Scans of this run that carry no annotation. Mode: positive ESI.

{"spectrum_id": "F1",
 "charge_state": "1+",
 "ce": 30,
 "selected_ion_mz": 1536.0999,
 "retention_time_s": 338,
 "data": [[71.0857, 4.5], [81.0699, 5.7], [85.1012, 4.0], [91.0543, 5.9], [95.0855, 7.9], [119.0856, 5.0], [203.1797, 3.8], [341.3050, 28.2], [627.5343, 100.0], [768.5539, 5.2]]}

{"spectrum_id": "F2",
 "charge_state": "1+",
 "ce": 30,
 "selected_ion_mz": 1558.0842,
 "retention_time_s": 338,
 "data": [[95.0854, 7.8], [120.9662, 23.6], [164.0083, 26.4], [184.0734, 49.2], [185.0767, 7.7], [341.3056, 19.8], [627.5340, 61.4], [649.5167, 52.3], [747.4954, 16.6], [790.5351, 100.0]]}

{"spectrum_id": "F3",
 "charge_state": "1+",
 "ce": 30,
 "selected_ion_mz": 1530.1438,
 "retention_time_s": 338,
 "data": [[86.0964, 8.8], [125.0000, 5.0], [184.0734, 100.0], [185.0773, 2.9], [304.2071, 2.8], [786.5996, 9.6]]}

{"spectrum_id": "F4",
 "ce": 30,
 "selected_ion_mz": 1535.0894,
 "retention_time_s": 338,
 "data": [[120.9661, 74.2], [164.0084, 100.0], [184.0734, 91.9], [603.5338, 81.7], [604.5370, 72.9], [649.5163, 51.6], [766.5329, 53.8], [767.5367, 53.6], [790.5330, 74.3], [791.5367, 89.5]]}

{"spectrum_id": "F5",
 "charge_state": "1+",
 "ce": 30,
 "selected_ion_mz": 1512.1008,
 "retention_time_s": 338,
 "data": [[81.0699, 9.8], [83.0855, 6.5], [95.0855, 13.4], [97.1012, 5.7], [109.1011, 6.7], [184.0732, 24.5], [265.2527, 6.6], [341.3048, 25.2], [603.5342, 100.0], [627.5341, 83.3]]}

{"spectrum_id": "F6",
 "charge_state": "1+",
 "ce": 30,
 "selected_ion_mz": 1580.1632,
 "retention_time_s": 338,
 "data": [[86.0964, 8.5], [125.0002, 4.7], [184.0733, 100.0], [304.2146, 4.0], [786.6025, 3.6], [812.4904, 4.5], [812.6148, 9.6]]}

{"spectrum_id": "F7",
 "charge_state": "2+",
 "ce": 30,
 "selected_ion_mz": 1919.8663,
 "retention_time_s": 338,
 "data": [[164.0082, 41.7], [184.0734, 50.1], [603.5336, 45.7], [627.5337, 100.0], [628.5366, 31.0], [649.5157, 40.1], [766.5394, 31.0], [768.5505, 30.2], [790.5353, 93.5], [791.5369, 48.8]]}

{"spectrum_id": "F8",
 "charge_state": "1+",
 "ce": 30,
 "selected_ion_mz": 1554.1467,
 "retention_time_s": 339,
 "data": [[86.0965, 8.9], [125.0001, 4.4], [184.0733, 100.0], [185.0768, 5.7], [304.2253, 2.2], [786.6005, 10.1], [787.6021, 9.8]]}

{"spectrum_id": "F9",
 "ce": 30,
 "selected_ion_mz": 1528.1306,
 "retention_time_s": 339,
 "data": [[86.0963, 7.6], [184.0733, 100.0], [304.2196, 4.6], [760.5848, 24.3]]}

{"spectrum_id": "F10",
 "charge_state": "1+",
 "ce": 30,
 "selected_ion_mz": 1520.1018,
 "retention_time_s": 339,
 "data": [[81.0700, 13.3], [86.0963, 11.2], [91.0540, 10.9], [95.0857, 18.5], [184.0733, 77.5], [304.2155, 17.1], [341.3050, 24.3], [363.2894, 45.7], [390.2771, 20.7], [627.5330, 100.0]]}

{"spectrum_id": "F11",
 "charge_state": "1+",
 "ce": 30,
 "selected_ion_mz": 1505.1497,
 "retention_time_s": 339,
 "data": [[86.0963, 9.0], [124.9997, 3.7], [184.0733, 100.0], [185.0765, 6.4], [304.2069, 4.7], [744.5858, 2.9], [745.5907, 2.9], [760.5914, 7.2], [761.5862, 7.9], [1505.1699, 5.3]]}

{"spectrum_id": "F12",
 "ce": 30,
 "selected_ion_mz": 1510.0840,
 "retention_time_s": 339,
 "data": [[120.9667, 29.7], [146.9818, 20.0], [164.0083, 37.9], [184.0734, 22.9], [304.2124, 22.6], [603.5330, 18.8], [625.5146, 37.5], [707.4932, 16.9], [723.4914, 13.8], [766.5419, 100.0]]}

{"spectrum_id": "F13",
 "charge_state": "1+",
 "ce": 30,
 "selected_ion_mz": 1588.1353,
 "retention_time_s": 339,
 "data": [[184.0731, 97.9], [252.0411, 12.7], [304.2008, 54.4], [603.5295, 19.8], [604.5383, 16.7], [653.4379, 13.4], [653.5530, 100.0], [679.5601, 27.2], [712.1916, 20.9], [1116.2084, 15.5]]}

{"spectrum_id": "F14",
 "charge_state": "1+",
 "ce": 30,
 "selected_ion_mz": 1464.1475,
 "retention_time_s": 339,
 "data": [[86.0965, 6.4], [124.9997, 4.5], [184.0734, 100.0], [578.5187, 2.1], [720.5881, 18.6], [744.5913, 6.5], [1464.1635, 5.9]]}

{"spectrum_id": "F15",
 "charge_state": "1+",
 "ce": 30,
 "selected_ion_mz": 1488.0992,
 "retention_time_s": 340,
 "data": [[81.0699, 2.4], [83.0856, 2.3], [86.0965, 8.5], [95.0855, 3.1], [125.0000, 4.5], [135.1171, 2.2], [184.0734, 100.0], [603.5345, 44.8], [720.5868, 3.0], [744.5892, 22.2]]}

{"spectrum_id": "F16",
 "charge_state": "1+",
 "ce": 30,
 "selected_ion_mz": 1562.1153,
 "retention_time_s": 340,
 "data": [[71.0856, 6.3], [79.0541, 6.9], [81.0699, 8.4], [91.0541, 8.9], [95.0854, 10.3], [184.0735, 49.3], [341.3056, 22.3], [367.3214, 6.3], [627.5342, 79.7], [653.5501, 100.0]]}

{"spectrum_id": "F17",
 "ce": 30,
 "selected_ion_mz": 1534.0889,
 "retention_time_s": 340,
 "data": [[86.0966, 20.1], [120.9659, 30.7], [146.9820, 19.5], [164.0084, 38.0], [184.0732, 100.0], [603.5345, 60.8], [625.5146, 16.9], [649.5158, 29.2], [766.5471, 57.9], [790.5369, 69.0]]}

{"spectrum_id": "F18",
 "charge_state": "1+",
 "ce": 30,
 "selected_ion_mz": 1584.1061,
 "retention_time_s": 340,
 "data": [[86.0965, 14.6], [184.0735, 100.0], [185.0769, 11.3], [304.2049, 14.2], [603.5366, 6.0], [627.5336, 15.2], [653.5499, 6.7], [711.0067, 5.6], [790.5384, 13.5], [816.5545, 15.6]]}

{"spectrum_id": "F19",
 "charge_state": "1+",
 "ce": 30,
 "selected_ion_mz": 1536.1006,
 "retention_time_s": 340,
 "data": [[91.0542, 5.2], [95.0854, 8.4], [146.9821, 4.7], [164.0085, 5.0], [184.0735, 17.5], [304.2087, 5.9], [341.3047, 20.9], [627.5342, 100.0], [768.5559, 6.5], [791.5350, 6.7]]}

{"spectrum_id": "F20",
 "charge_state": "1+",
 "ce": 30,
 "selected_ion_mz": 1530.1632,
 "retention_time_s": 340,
 "data": [[86.0965, 9.5], [124.9997, 4.5], [184.0734, 100.0], [304.2090, 2.3], [744.5899, 7.8], [786.6018, 12.3], [1530.1823, 5.3]]}

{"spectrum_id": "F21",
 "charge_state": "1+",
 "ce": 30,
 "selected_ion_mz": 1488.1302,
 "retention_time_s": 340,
 "data": [[86.0964, 10.1], [124.9999, 5.7], [184.0734, 100.0], [603.5344, 18.0], [720.5931, 2.1], [744.5891, 15.9]]}

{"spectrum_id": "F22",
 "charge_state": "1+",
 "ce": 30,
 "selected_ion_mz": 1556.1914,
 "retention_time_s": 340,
 "data": [[86.0964, 10.9], [125.0000, 5.8], [184.0733, 100.0], [744.5887, 6.4], [812.6234, 9.9], [1556.1938, 4.7]]}

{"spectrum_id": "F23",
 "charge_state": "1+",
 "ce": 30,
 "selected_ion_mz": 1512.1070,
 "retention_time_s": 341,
 "data": [[81.0699, 5.0], [86.0964, 10.0], [95.0858, 6.3], [109.1010, 4.5], [184.0734, 100.0], [341.3054, 12.4], [603.5347, 50.2], [627.5343, 49.3], [744.5886, 20.2], [767.5522, 6.1]]}

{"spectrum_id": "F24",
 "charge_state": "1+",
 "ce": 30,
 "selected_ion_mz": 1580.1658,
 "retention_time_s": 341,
 "data": [[86.0966, 12.4], [124.9999, 3.4], [146.9813, 6.6], [184.0734, 100.0], [304.2004, 7.3], [712.5868, 3.0], [786.5994, 3.2], [812.6298, 11.2], [835.5904, 3.2], [836.6138, 4.7]]}

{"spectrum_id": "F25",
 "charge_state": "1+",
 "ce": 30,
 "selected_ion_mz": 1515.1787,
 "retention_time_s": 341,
 "data": [[86.0966, 10.4], [125.0000, 5.9], [184.0734, 100.0], [185.0768, 6.4], [304.2119, 3.0], [720.5948, 4.5], [744.5825, 2.6], [770.6039, 3.8], [771.6039, 3.7], [1515.1742, 3.9]]}

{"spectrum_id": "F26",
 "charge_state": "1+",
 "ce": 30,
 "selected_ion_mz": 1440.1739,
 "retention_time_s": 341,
 "data": [[86.0964, 7.8], [124.9998, 4.7], [184.0733, 100.0], [304.2104, 4.1], [720.5892, 19.3], [1440.1715, 8.0]]}

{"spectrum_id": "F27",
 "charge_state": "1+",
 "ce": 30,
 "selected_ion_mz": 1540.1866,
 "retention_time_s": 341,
 "data": [[86.0965, 10.3], [125.0001, 4.8], [184.0734, 100.0], [185.0772, 5.3], [304.2253, 3.1], [744.5875, 4.9], [745.5882, 3.3], [795.6071, 3.3], [796.6210, 9.2], [1540.2030, 5.5]]}

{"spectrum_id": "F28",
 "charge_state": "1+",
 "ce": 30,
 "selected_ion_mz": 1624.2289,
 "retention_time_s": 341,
 "data": [[86.0964, 12.9], [124.9999, 7.4], [184.0733, 100.0], [185.0772, 6.3], [812.6183, 5.8], [813.6243, 5.9]]}

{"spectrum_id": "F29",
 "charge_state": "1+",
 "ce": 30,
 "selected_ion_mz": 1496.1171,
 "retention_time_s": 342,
 "data": [[81.0700, 4.7], [86.0965, 8.6], [95.0857, 2.5], [124.9997, 2.4], [184.0734, 100.0], [304.2098, 6.0], [364.2609, 4.7], [389.3048, 13.0], [603.5349, 29.7], [744.5887, 16.2]]}

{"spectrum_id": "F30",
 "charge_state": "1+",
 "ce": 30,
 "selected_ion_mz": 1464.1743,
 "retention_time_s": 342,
 "data": [[86.0965, 9.1], [124.9998, 4.1], [184.0734, 100.0], [720.5909, 16.1], [744.5900, 7.0], [1464.1743, 6.7]]}

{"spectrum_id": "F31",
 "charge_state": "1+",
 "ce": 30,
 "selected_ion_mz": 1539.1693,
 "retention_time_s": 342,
 "data": [[86.0965, 12.2], [124.9999, 6.1], [184.0734, 100.0], [185.0768, 6.4], [304.2235, 2.5], [744.5906, 5.0], [745.5945, 3.9], [794.6054, 5.3], [795.6068, 4.9], [1539.1810, 2.4]]}

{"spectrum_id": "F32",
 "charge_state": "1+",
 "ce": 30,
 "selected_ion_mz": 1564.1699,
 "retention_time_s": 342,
 "data": [[86.0965, 8.8], [125.0000, 5.9], [184.0733, 100.0], [304.2234, 3.7], [794.6021, 2.6], [812.6187, 18.7]]}

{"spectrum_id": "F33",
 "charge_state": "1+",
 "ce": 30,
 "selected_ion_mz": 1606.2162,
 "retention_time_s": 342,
 "data": [[86.0964, 10.8], [124.9999, 7.2], [184.0733, 100.0], [794.6053, 6.7], [812.6142, 9.2], [1606.2194, 3.1]]}

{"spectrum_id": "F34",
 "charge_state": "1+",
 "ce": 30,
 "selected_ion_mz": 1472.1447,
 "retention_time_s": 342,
 "data": [[86.0964, 8.1], [184.0733, 100.0], [304.1994, 4.8], [604.5367, 2.3], [720.5909, 15.6]]}

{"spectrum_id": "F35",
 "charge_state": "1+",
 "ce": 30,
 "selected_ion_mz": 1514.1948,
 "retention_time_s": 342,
 "data": [[86.0965, 11.1], [124.9998, 5.8], [184.0734, 100.0], [304.2165, 2.7], [720.5915, 5.8], [744.5917, 2.8], [770.6100, 4.6], [794.6060, 3.1], [1514.1763, 3.3]]}

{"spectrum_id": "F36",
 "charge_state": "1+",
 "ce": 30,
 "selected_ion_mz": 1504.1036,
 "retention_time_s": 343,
 "data": [[79.0543, 10.7], [81.0701, 14.3], [93.0700, 10.2], [95.0855, 15.0], [184.0733, 78.7], [266.2833, 11.1], [364.2610, 32.9], [389.3052, 100.0], [611.5420, 15.7], [760.5761, 10.3]]}

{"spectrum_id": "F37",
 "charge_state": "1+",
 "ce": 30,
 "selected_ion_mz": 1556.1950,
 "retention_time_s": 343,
 "data": [[86.0965, 9.3], [124.9998, 4.7], [184.0734, 100.0], [744.5903, 6.7], [812.6160, 11.3], [1556.1935, 4.8]]}

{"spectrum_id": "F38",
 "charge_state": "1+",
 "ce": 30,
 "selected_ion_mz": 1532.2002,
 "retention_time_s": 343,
 "data": [[86.0965, 10.3], [124.9999, 5.6], [184.0733, 100.0], [720.5903, 7.9], [812.6157, 4.7], [1532.2021, 3.8]]}

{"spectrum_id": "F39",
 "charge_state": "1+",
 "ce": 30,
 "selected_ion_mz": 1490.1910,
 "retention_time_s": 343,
 "data": [[86.0965, 8.9], [124.9999, 4.2], [184.0734, 100.0], [604.5402, 2.8], [720.5916, 4.5], [744.5903, 3.9], [746.6064, 10.1], [770.6005, 2.5], [1490.1838, 5.5]]}

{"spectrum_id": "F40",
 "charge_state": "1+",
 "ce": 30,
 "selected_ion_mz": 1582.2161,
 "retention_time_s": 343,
 "data": [[86.0965, 11.6], [124.9999, 6.7], [184.0733, 100.0], [770.6067, 6.8], [812.6151, 8.9], [1582.2125, 4.8]]}

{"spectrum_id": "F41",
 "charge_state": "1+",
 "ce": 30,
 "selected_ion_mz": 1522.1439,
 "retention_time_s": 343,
 "data": [[86.0964, 7.4], [124.9998, 4.0], [184.0734, 100.0], [185.0766, 4.2], [304.2212, 3.0], [389.3051, 5.4], [628.5370, 3.5], [629.5497, 8.1], [770.6160, 7.1]]}

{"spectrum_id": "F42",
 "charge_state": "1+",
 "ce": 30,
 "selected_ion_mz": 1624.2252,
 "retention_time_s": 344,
 "data": [[86.0965, 11.0], [124.9999, 6.2], [184.0734, 100.0], [812.6166, 19.3], [1624.2269, 5.0]]}

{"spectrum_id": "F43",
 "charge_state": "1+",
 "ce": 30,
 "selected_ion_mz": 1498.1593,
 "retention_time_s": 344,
 "data": [[86.0965, 7.9], [124.9998, 3.5], [184.0734, 100.0], [389.3062, 2.8], [390.3097, 2.5], [603.5385, 3.2], [604.5353, 5.7], [605.5426, 3.6], [746.6063, 20.6]]}

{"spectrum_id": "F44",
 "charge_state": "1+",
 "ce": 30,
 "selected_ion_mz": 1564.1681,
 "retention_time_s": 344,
 "data": [[86.0965, 8.2], [124.9998, 4.4], [184.0734, 100.0], [812.6159, 17.5]]}

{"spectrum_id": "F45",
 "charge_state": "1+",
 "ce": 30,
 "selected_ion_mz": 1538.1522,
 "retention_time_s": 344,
 "data": [[86.0965, 9.9], [124.9997, 4.5], [184.0734, 100.0], [812.6182, 16.5]]}

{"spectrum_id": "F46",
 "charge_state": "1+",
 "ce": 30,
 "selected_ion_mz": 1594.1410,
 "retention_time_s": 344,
 "data": [[81.0699, 18.7], [93.0701, 15.0], [95.0857, 17.5], [184.0733, 42.6], [304.1940, 20.5], [364.2592, 50.6], [389.3045, 100.0], [390.3121, 42.0], [657.5786, 15.9], [658.5828, 18.2]]}

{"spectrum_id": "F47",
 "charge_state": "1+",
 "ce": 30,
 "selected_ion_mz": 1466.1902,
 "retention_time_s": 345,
 "data": [[86.0965, 8.9], [125.0000, 3.7], [184.0733, 100.0], [304.2041, 3.1], [720.5897, 7.2], [746.6075, 7.6], [1466.1868, 5.0]]}

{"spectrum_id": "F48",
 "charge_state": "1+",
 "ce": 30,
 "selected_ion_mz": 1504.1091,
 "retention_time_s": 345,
 "data": [[79.0543, 13.6], [81.0700, 18.0], [93.0699, 17.1], [95.0855, 20.6], [184.0728, 16.1], [266.2839, 15.6], [363.2891, 13.1], [364.2607, 31.6], [389.3049, 100.0], [611.5374, 14.1]]}

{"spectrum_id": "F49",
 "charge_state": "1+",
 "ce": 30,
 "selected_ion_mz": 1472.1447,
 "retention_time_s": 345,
 "data": [[86.0965, 6.4], [124.9994, 3.4], [184.0733, 100.0], [185.0767, 7.0], [304.2056, 3.7], [721.5898, 2.4], [746.6043, 9.5], [747.6085, 11.3]]}

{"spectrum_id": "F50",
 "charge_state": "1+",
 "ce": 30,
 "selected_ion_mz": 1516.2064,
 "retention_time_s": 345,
 "data": [[86.0964, 10.2], [124.9998, 5.2], [184.0734, 100.0], [746.6065, 11.8], [770.6064, 6.2], [1516.2013, 5.7]]}

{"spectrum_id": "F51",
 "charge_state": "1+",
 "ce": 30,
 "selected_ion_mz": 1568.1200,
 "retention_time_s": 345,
 "data": [[81.0699, 11.8], [93.0698, 13.0], [95.0855, 17.2], [121.1010, 13.0], [184.0735, 100.0], [266.2849, 6.6], [304.1945, 7.3], [363.2892, 61.5], [364.2632, 28.9], [657.5782, 17.0]]}

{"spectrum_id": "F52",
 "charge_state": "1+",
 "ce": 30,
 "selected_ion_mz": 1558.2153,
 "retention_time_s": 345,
 "data": [[86.0964, 10.8], [124.9999, 5.7], [184.0733, 100.0], [746.6052, 15.1], [812.6163, 8.3], [1558.2141, 6.6]]}

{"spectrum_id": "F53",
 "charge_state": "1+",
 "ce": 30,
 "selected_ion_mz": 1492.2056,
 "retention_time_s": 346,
 "data": [[86.0964, 10.7], [124.9998, 5.2], [184.0733, 100.0], [746.6054, 20.8], [1492.2070, 6.7]]}

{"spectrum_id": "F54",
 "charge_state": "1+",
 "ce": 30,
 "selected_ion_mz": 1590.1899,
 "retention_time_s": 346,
 "data": [[86.0964, 8.1], [124.9997, 2.4], [184.0734, 100.0], [207.9983, 3.0], [304.2151, 6.9], [812.6159, 11.0], [838.6398, 11.5], [864.5681, 2.3]]}

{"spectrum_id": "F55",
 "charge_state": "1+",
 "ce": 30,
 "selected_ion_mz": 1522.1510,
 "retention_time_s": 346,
 "data": [[86.0964, 8.9], [184.0733, 100.0], [304.2187, 6.9], [389.3046, 6.0], [603.5292, 6.0], [629.5530, 13.1], [746.6013, 5.5], [769.5911, 2.5], [770.6214, 14.1], [796.5129, 2.3]]}

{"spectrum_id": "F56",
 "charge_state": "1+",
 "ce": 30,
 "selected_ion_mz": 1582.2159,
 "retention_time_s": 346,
 "data": [[86.0964, 12.8], [124.9997, 7.0], [184.0733, 100.0], [304.2118, 5.3], [770.6008, 6.4], [812.6177, 7.3]]}

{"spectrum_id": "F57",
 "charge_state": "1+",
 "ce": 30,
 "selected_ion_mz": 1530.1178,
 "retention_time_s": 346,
 "data": [[79.0545, 7.0], [81.0698, 7.3], [93.0699, 14.6], [95.0854, 15.4], [184.0733, 100.0], [304.2119, 26.2], [363.2883, 15.8], [389.3046, 74.6], [390.2759, 28.3], [611.5385, 7.2]]}

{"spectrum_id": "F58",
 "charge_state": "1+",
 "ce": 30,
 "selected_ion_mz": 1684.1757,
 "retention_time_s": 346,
 "data": [[71.0856, 10.5], [81.0698, 14.8], [83.0857, 5.0], [85.1013, 8.6], [93.0699, 13.0], [95.0854, 12.3], [304.1973, 5.8], [341.3061, 5.0], [657.5820, 100.0], [658.5843, 78.4]]}

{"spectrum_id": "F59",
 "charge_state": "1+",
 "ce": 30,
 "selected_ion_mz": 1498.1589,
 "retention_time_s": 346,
 "data": [[86.0965, 7.1], [124.9999, 3.3], [184.0734, 100.0], [304.1992, 2.2], [746.6049, 22.2]]}

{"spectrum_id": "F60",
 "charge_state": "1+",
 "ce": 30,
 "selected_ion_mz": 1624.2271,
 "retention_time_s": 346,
 "data": [[86.0964, 13.6], [125.0001, 5.7], [184.0734, 100.0], [185.0778, 5.7], [304.1873, 2.1], [304.2283, 3.0], [812.6143, 13.2], [813.6185, 12.9]]}

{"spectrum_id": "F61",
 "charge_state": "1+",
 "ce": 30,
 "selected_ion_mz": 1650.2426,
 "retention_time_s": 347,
 "data": [[86.0965, 11.4], [124.9999, 5.1], [184.0733, 100.0], [185.0768, 5.7], [304.2183, 4.9], [812.6124, 6.1], [813.6172, 6.5], [838.6239, 5.3], [839.6320, 4.8]]}

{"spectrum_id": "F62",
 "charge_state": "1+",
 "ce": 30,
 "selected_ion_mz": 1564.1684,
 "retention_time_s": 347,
 "data": [[86.0965, 8.8], [125.0000, 3.9], [184.0733, 100.0], [304.2091, 5.2], [812.6192, 16.6]]}

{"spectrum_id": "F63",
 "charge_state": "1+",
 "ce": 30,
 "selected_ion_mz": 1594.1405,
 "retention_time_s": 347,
 "data": [[81.0700, 22.6], [93.0699, 22.3], [95.0856, 28.8], [184.0733, 42.8], [304.2116, 25.3], [363.2889, 100.0], [389.3058, 52.2], [390.2757, 57.1], [611.5406, 20.5], [657.5794, 35.4]]}

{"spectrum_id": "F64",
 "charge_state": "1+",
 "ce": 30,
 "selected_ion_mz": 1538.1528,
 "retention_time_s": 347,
 "data": [[86.0967, 3.9], [125.0000, 3.1], [184.0733, 100.0], [304.1985, 11.4], [497.0058, 2.5], [670.1473, 3.0], [713.5976, 3.8], [760.5817, 3.2], [786.5919, 4.6], [812.6136, 11.8]]}

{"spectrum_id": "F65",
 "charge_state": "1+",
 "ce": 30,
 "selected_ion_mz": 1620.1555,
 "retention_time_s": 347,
 "data": [[95.0856, 18.7], [184.0741, 29.2], [304.2152, 55.1], [389.3046, 100.0], [390.2764, 32.9], [637.5504, 18.4], [711.0249, 22.5], [747.1770, 17.2], [1570.6818, 19.8], [1600.3650, 16.7]]}

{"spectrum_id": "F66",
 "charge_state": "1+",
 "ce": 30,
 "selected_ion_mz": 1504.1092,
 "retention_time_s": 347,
 "data": [[81.0697, 16.4], [93.0698, 14.7], [95.0854, 17.0], [121.1011, 11.8], [184.0729, 18.8], [205.1949, 12.1], [363.2892, 100.0], [389.3061, 38.3], [390.2768, 55.6], [611.5413, 22.1]]}

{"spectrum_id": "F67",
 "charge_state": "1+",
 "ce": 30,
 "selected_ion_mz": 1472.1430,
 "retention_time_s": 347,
 "data": [[83.9555, 3.3], [86.0968, 4.9], [90.0704, 2.8], [184.0732, 100.0], [260.3053, 2.6], [285.0422, 3.5], [304.2131, 17.0], [712.5097, 3.1], [746.6038, 16.1], [1433.7434, 3.3]]}

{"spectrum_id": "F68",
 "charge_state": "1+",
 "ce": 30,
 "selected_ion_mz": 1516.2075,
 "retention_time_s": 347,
 "data": [[86.0963, 8.5], [124.9999, 4.7], [184.0734, 100.0], [304.2179, 6.9], [746.6010, 10.6], [770.6075, 6.3]]}

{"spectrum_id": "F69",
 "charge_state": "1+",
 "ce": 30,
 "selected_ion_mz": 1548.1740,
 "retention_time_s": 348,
 "data": [[86.0965, 10.9], [124.9374, 3.0], [125.0000, 3.9], [137.2349, 2.7], [184.0732, 100.0], [304.1924, 5.8], [389.3038, 3.2], [770.6018, 3.1], [796.4965, 19.6], [1238.2419, 3.5]]}

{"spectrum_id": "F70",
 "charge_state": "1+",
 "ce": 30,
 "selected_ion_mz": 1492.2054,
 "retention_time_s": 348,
 "data": [[86.0966, 10.7], [124.9998, 4.8], [184.0734, 100.0], [746.6055, 22.4], [1492.1932, 7.3]]}

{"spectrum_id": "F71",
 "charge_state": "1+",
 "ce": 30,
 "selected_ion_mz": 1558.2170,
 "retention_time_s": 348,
 "data": [[86.0962, 10.3], [124.9999, 5.3], [184.0733, 100.0], [304.1979, 3.4], [746.6072, 11.7], [812.6172, 7.0], [1558.2256, 7.6]]}

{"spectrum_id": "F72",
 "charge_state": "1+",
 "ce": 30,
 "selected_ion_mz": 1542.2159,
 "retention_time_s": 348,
 "data": [[86.0964, 10.9], [124.9997, 6.1], [184.0733, 100.0], [185.0764, 4.7], [304.1864, 2.8], [304.2267, 4.5], [746.6058, 3.0], [747.6069, 2.7], [796.6114, 5.4], [797.6216, 2.3]]}

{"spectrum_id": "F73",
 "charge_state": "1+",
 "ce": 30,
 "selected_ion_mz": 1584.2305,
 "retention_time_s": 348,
 "data": [[86.0965, 9.3], [124.9996, 4.3], [184.0733, 100.0], [304.2188, 4.0], [746.6080, 7.9], [838.6227, 4.7], [1584.2209, 5.2]]}

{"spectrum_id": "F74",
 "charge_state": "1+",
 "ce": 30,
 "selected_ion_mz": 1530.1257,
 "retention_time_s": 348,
 "data": [[81.0698, 21.5], [93.0698, 14.1], [95.0858, 22.2], [184.0739, 100.0], [304.1966, 52.8], [363.2907, 47.2], [389.3055, 93.2], [390.2707, 31.2], [391.2834, 17.2], [713.2729, 14.7]]}

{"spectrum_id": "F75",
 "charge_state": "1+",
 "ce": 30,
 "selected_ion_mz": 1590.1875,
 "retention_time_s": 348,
 "data": [[86.0964, 9.1], [124.9995, 2.0], [184.0734, 100.0], [185.0778, 2.5], [304.1925, 4.7], [304.2317, 3.7], [712.7246, 3.2], [838.6222, 6.9], [839.6312, 6.1], [929.6104, 2.1]]}

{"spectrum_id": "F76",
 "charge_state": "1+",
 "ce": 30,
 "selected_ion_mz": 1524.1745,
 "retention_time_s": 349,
 "data": [[86.0961, 4.8], [100.6787, 2.7], [119.8970, 2.6], [184.0733, 100.0], [304.1856, 5.1], [304.2254, 10.8], [710.9974, 2.8], [772.6176, 3.0], [924.2506, 3.1], [955.5295, 3.0]]}

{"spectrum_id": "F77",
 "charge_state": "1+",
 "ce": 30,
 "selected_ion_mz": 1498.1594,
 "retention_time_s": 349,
 "data": [[86.0965, 4.5], [96.0039, 2.2], [184.0733, 100.0], [304.1929, 9.5], [353.1799, 2.2], [397.8389, 2.3], [497.9304, 2.4], [498.1507, 2.1], [713.4479, 4.0], [746.6140, 18.6]]}

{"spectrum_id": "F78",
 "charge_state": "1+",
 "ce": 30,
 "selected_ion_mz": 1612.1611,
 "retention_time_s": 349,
 "data": [[76.9436, 6.8], [86.0965, 9.9], [102.4096, 6.2], [112.9629, 7.1], [146.9820, 11.7], [184.0730, 100.0], [304.1982, 18.8], [629.5467, 8.5], [677.5487, 12.8], [860.6050, 41.8]]}

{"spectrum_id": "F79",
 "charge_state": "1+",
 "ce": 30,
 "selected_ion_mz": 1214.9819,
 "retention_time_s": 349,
 "data": [[252.2673, 10.5], [264.2687, 100.0], [282.2787, 12.1], [304.1983, 11.2], [516.5176, 3.0], [534.5241, 34.5], [710.9134, 3.3], [945.6528, 2.7], [954.3379, 2.4], [1156.3143, 2.7]]}

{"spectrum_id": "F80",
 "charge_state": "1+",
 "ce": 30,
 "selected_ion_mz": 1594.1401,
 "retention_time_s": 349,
 "data": [[93.0700, 8.4], [184.0736, 100.0], [190.8612, 7.3], [304.1929, 30.4], [304.2355, 13.0], [363.2892, 73.2], [390.2776, 34.2], [611.5341, 12.9], [657.5868, 9.9], [1504.0112, 8.9]]}

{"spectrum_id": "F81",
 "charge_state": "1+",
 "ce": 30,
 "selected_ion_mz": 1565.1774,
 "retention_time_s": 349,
 "data": [[85.6291, 5.2], [86.0966, 9.6], [184.0737, 100.0], [191.8447, 5.1], [265.4118, 5.0], [304.2119, 27.3], [325.2983, 4.9], [396.7925, 5.7], [480.0119, 5.7], [712.0945, 9.3]]}

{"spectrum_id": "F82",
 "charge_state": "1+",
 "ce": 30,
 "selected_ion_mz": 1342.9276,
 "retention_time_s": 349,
 "data": [[304.1984, 11.4], [316.7783, 4.4], [383.1394, 6.7], [439.2020, 35.3], [495.2659, 81.1], [551.3267, 53.5], [607.3915, 52.9], [663.4548, 100.0], [710.9863, 5.5], [1216.8462, 4.6]]}

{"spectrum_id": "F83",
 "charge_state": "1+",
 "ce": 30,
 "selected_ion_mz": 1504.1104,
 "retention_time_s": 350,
 "data": [[81.0698, 13.3], [93.0699, 13.0], [95.0856, 12.1], [107.0856, 10.2], [109.1010, 10.0], [184.0737, 35.3], [304.2282, 19.9], [363.2894, 100.0], [390.2763, 59.9], [611.5397, 11.6]]}

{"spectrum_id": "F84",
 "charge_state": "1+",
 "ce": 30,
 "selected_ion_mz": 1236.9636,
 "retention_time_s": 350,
 "data": [[304.1949, 5.8], [574.5173, 57.4], [685.4357, 100.0], [710.9719, 2.1]]}

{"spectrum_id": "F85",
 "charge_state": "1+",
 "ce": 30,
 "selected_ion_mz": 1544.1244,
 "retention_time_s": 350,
 "data": [[81.0702, 6.3], [86.0963, 8.1], [184.0734, 100.0], [304.2013, 21.2], [313.2742, 31.0], [339.2883, 22.7], [390.2758, 18.0], [657.5748, 20.1], [772.6122, 8.5], [792.5667, 6.5]]}

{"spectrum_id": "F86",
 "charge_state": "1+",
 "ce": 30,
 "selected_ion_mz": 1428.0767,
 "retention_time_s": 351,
 "data": [[164.0079, 25.1], [173.9130, 22.8], [304.2133, 100.0], [363.2916, 39.8], [364.2641, 24.1], [390.2788, 21.1], [569.0911, 20.3], [724.5160, 39.1], [725.5300, 76.0], [726.5369, 36.6]]}

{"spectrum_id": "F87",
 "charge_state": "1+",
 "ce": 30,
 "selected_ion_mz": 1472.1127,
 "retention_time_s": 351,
 "data": [[81.0704, 4.6], [95.0856, 5.6], [184.0732, 59.6], [304.2138, 20.6], [313.2751, 7.1], [339.2881, 18.1], [629.4406, 6.0], [629.5493, 100.0], [710.9247, 5.4], [770.5976, 8.4]]}

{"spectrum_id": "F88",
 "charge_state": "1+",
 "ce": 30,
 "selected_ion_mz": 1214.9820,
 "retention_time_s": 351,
 "data": [[252.2682, 11.6], [264.2685, 100.0], [282.2778, 12.0], [304.1956, 6.2], [516.5129, 9.0], [534.5253, 49.4], [769.7905, 2.2]]}

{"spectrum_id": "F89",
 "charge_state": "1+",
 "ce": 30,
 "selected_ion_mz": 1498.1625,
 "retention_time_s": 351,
 "data": [[86.0964, 7.2], [167.9798, 4.8], [184.0733, 100.0], [304.2124, 17.6], [653.5443, 4.6], [655.5649, 4.6], [711.8153, 4.3], [746.4999, 16.4], [796.5111, 17.4], [796.6357, 5.5]]}

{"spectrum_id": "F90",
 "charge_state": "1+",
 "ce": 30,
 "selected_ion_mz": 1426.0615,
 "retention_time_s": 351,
 "data": [[81.0697, 4.0], [120.9662, 28.3], [164.0081, 33.3], [304.2055, 20.7], [320.8396, 3.8], [561.5292, 4.5], [583.5017, 5.0], [681.4808, 38.9], [712.5262, 5.0], [724.5233, 100.0]]}

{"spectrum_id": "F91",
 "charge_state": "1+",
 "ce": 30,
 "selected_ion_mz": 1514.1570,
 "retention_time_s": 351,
 "data": [[86.0962, 4.6], [124.9988, 4.2], [147.3672, 2.2], [184.0733, 100.0], [207.9983, 3.4], [228.5394, 2.1], [304.1945, 7.0], [812.6235, 18.4], [969.0939, 2.0]]}

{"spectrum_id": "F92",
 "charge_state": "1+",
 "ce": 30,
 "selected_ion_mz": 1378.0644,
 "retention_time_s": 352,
 "data": [[304.2189, 55.1], [313.2730, 100.0], [339.2891, 48.8], [364.2612, 44.5], [600.1282, 10.6], [602.5027, 11.3], [712.7006, 17.8], [739.9761, 10.9], [1012.7090, 54.2], [1174.7981, 11.5]]}

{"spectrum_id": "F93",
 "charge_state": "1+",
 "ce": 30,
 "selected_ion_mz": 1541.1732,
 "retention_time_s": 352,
 "data": [[86.0964, 2.6], [184.0734, 100.0], [185.0768, 6.0], [304.1995, 7.8], [420.7018, 2.9], [629.5410, 8.0], [630.5490, 5.4], [685.4951, 2.6], [838.6287, 5.3], [839.6261, 11.8]]}

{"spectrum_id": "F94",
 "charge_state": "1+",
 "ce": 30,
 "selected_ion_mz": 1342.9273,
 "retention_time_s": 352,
 "data": [[243.1904, 11.1], [296.3677, 11.6], [304.2012, 59.2], [439.2057, 45.8], [495.2692, 100.0], [551.3264, 64.0], [607.3968, 47.3], [663.4509, 53.0], [712.2482, 12.1]]}

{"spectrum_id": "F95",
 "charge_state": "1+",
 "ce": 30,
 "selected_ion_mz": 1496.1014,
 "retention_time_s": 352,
 "data": [[95.0856, 14.7], [120.9661, 9.5], [164.0078, 14.0], [184.0740, 32.7], [304.2031, 36.9], [339.2886, 13.2], [653.5515, 100.0], [712.5854, 13.9], [793.5545, 9.4], [794.5742, 11.1]]}

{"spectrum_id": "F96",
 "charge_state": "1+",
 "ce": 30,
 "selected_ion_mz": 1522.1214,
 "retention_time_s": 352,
 "data": [[81.0700, 8.7], [93.0698, 4.8], [95.0855, 12.2], [107.0858, 4.6], [109.1009, 4.9], [184.0735, 15.7], [304.2223, 8.8], [361.2750, 29.1], [392.2915, 12.9], [629.5497, 100.0]]}

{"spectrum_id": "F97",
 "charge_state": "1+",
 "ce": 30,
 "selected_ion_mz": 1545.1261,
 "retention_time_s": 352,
 "data": [[164.0079, 22.3], [184.0736, 100.0], [304.2128, 60.2], [313.2738, 51.7], [339.2907, 97.0], [340.2922, 24.5], [364.2608, 25.7], [657.5695, 19.7], [792.5466, 19.7], [793.5495, 24.4]]}

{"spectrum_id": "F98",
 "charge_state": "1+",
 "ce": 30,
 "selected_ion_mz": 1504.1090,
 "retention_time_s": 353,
 "data": [[79.0540, 8.6], [81.0700, 13.9], [95.0854, 10.2], [119.0857, 11.4], [133.1010, 9.0], [294.3153, 13.1], [361.2734, 100.0], [392.2918, 59.8], [611.5397, 19.0], [752.5580, 13.1]]}

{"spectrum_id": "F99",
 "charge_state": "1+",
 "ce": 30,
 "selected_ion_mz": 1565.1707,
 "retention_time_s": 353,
 "data": [[86.0965, 8.3], [124.9999, 3.8], [184.0733, 100.0], [185.0765, 5.9], [304.2026, 3.2], [812.6171, 9.4], [813.6201, 11.0]]}

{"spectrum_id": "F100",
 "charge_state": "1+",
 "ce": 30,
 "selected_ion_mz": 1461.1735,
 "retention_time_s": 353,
 "data": [[86.0963, 6.5], [184.0732, 100.0], [304.1924, 2.8], [759.6338, 10.1]]}

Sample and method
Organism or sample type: Homo sapiens
Acquired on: Thermo Q Exactive HF hybrid Orbitrap
This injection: genotype: HADHA mutant; treatment: fatty acid supplementation; time: 6 days; method: reversed phase C18, positive mode; material: iPSC-derived cardiomyocytes; mass range: highmz
Dataset: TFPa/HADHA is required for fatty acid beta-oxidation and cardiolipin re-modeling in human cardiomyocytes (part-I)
